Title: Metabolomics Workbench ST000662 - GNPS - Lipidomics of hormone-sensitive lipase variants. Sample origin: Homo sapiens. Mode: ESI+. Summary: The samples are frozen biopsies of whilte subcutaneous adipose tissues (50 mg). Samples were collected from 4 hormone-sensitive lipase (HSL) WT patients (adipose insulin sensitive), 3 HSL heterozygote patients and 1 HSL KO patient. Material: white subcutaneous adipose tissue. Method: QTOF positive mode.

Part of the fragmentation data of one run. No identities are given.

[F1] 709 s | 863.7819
    59.0635 / 3
    562.4907 / 1
    563.5019 / 7
    564.5056 / 14
    565.5181 / 4
    566.5209 / 8
    575.5015 / 4
    576.5060 / 7
    577.5188 / 2
    578.5219 / 3
    589.5174 / 5
    590.5210 / 12
    591.5312 / 1
    592.5339 / 1
    603.5352 / 3
    604.5369 / 7
    842.7269 / 1
    846.7636 / 1
    863.7858 / 100

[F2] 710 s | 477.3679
    59.0639 / 93
    71.0919 / 3
    84.0856 / 4
    116.9681 / 5
    134.0888 / 2
    134.9740 / 6
    177.0826 / 8
    195.0363 / 11
    283.1544 / 11
    394.2256 / 13
    417.0514 / 7
    417.2675 / 7
    460.2891 / 14
    477.3679 / 100

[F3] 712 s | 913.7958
    59.0638 / 2
    629.5372 / 1
    828.7079 / 1
    831.7281 / 6
    853.7269 / 1
    855.7387 / 18
    896.7814 / 1
    913.8046 / 100

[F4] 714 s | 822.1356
    211.2056 / 1
    265.2532 / 1
    521.4581 / 6
    522.4598 / 5
    523.4716 / 76
    524.4744 / 5
    525.4762 / 2
    547.4735 / 2
    548.4749 / 7
    549.4871 / 100
    550.4912 / 3
    551.5028 / 12
    575.5043 / 2
    576.5058 / 5
    577.5180 / 60
    578.5206 / 1
    604.5386 / 2
    605.5480 / 4
    610.0507 / 2
    627.9993 / 2
    804.0725 / 2
    805.7255 / 2

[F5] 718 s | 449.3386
    58.8882 / 1
    59.0639 / 100
    59.0850 / 4
    85.1029 / 2
    116.9696 / 5
    142.1682 / 1
    149.0213 / 2
    150.0282 / 3
    195.0346 / 13
    213.1250 / 2
    255.1274 / 9
    255.1791 / 2
    292.1396 / 1
    327.0698 / 2
    356.0748 / 2
    365.0399 / 2
    366.2159 / 2
    389.1049 / 1
    389.2037 / 2
    405.2223 / 2
    431.0867 / 3
    449.3352 / 46

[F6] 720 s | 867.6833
    551.4967 / 9
    552.5017 / 8
    565.5161 / 46
    566.5215 / 79
    567.5223 / 11
    568.5270 / 8
    577.5171 / 8
    578.5163 / 8
    579.5312 / 63
    580.5360 / 100
    583.5275 / 9
    585.4811 / 8
    585.5405 / 7
    592.5378 / 6
    593.5430 / 41
    594.5514 / 75
    605.5487 / 9
    607.5639 / 6
    608.5661 / 8
    611.5035 / 6
    611.5522 / 7
    865.0046 / 9

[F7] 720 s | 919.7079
    59.0639 / 46
    604.5389 / 4
    617.5507 / 2
    619.5600 / 3
    620.5662 / 7
    916.9227 / 3
    919.7099 / 100

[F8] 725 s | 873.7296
    263.2370 / 3
    573.4871 / 16
    574.4908 / 33
    575.5029 / 54
    576.5061 / 100
    577.5182 / 7
    578.5217 / 11
    599.5023 / 27
    600.5058 / 66
    601.5174 / 11
    602.5217 / 25
    838.7347 / 4
    856.7460 / 44
    871.0013 / 4

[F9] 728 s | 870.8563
    261.2209 / 1
    262.2527 / 1
    263.2553 / 1
    264.2684 / 12
    392.3894 / 1
    549.4859 / 3
    571.4712 / 5
    573.4867 / 28
    575.5016 / 15
    586.5908 / 2
    588.5989 / 1
    597.4871 / 13
    599.5023 / 13
    601.5182 / 1
    613.6094 / 1
    614.6221 / 13
    835.7158 / 1
    853.7269 / 14
    867.9853 / 2
    868.0809 / 1
    870.8596 / 100

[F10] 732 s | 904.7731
    265.2515 / 2
    575.5023 / 1
    577.5171 / 5
    601.5168 / 1
    602.5205 / 4
    603.5330 / 58
    604.5362 / 25
    605.5467 / 100
    606.5509 / 3
    607.5584 / 8
    631.5641 / 6
    887.7994 / 5
    901.9546 / 2

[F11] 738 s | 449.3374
    59.0636 / 100
    116.9688 / 3
    149.0247 / 2
    150.0260 / 2
    195.0355 / 7
    197.0399 / 1
    366.2066 / 1
    391.2007 / 1
    431.2563 / 1
    431.3677 / 1

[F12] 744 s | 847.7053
    263.2363 / 3
    547.4700 / 46
    548.4745 / 81
    549.4866 / 56
    550.4901 / 100
    551.4997 / 3
    552.5048 / 5
    573.4856 / 34
    574.4898 / 72
    575.5024 / 35
    576.5054 / 77
    578.5206 / 3
    601.5178 / 25
    602.5214 / 64
    603.5327 / 3
    604.5366 / 8
    812.7186 / 4
    829.7028 / 3
    830.7305 / 26
    845.0676 / 5

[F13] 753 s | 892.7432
    59.0638 / 10
    565.5170 / 1
    575.3799 / 2
    577.5181 / 5
    578.5200 / 1
    579.5304 / 3
    591.5338 / 25
    592.5380 / 11
    593.5463 / 32
    603.5276 / 2
    604.5372 / 6
    605.5480 / 23
    619.5618 / 9
    827.6626 / 5
    857.7084 / 6
    875.7119 / 2
    875.7916 / 2
    889.9745 / 2
    892.7324 / 100

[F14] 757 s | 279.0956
    57.0736 / 2
    98.9766 / 25
    121.0290 / 5
    149.0235 / 100
    158.0129 / 1
    158.9966 / 11
    159.0328 / 20
    167.0335 / 1
    171.0357 / 1
    173.0508 / 3
    183.0364 / 1
    201.0462 / 31
    205.0855 / 8
    219.0545 / 3
    219.0903 / 4
    279.0935 / 68

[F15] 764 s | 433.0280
    57.0736 / 2
    71.0884 / 4
    85.1028 / 3
    116.9684 / 3
    127.1483 / 2
    141.1639 / 2
    149.0235 / 10
    195.0359 / 10
    196.0398 / 3
    197.0416 / 3
    217.0177 / 10
    237.0831 / 5
    238.0861 / 5
    238.9998 / 100
    239.0891 / 6
    263.0548 / 3
    275.1642 / 2
    289.1791 / 2
    314.9858 / 2
    345.0571 / 4
    372.9429 / 2
    433.0291 / 33

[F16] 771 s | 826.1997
    572.1494 / 1
    573.1594 / 1
    614.1591 / 4
    616.1765 / 4
    631.1672 / 2
    632.1699 / 88
    648.1658 / 1
    808.1846 / 1
    826.1990 / 100

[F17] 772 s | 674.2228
    557.1642 / 5
    614.1813 / 25
    616.1760 / 100
    674.2279 / 21

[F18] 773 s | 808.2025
    555.1697 / 2
    612.2380 / 1
    614.1812 / 89
    616.1770 / 11
    808.2087 / 100

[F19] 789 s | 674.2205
    555.1678 / 2
    557.1575 / 3
    570.1677 / 1
    614.1824 / 23
    614.2175 / 2
    616.1765 / 100
    630.8001 / 1
    631.1580 / 1
    633.1793 / 3
    655.8894 / 2
    674.2298 / 27

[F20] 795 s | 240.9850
    54.9891 / 3
    71.9540 / 2
    98.9765 / 100
    140.0020 / 52
    158.0117 / 1
    158.9961 / 17
    159.0327 / 11
    180.9781 / 5
    181.0280 / 5
    200.0228 / 6
    200.0595 / 7
    240.9867 / 2

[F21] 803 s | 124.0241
    64.0233 / 2
    64.9305 / 15
    77.0414 / 2
    78.0367 / 3
    80.0602 / 2
    81.0579 / 2
    82.9375 / 1
    82.9996 / 100
    83.0621 / 5
    83.0691 / 1
    94.0674 / 1
    101.0089 / 10
    105.9546 / 3
    107.0689 / 3
    111.0045 / 33
    124.0246 / 41

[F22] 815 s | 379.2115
    101.0615 / 6
    143.1543 / 5
    149.0235 / 66
    154.9326 / 16
    172.9432 / 5
    195.0356 / 9
    196.9427 / 16
    198.9595 / 8
    214.9532 / 100
    216.9493 / 4
    236.1392 / 5
    249.0751 / 5
    256.9646 / 22
    257.0003 / 33
    258.9455 / 12
    258.9642 / 18
    275.0094 / 9
    296.1648 / 7
    296.9571 / 6
    318.9976 / 16
    337.2231 / 5
    338.9685 / 4
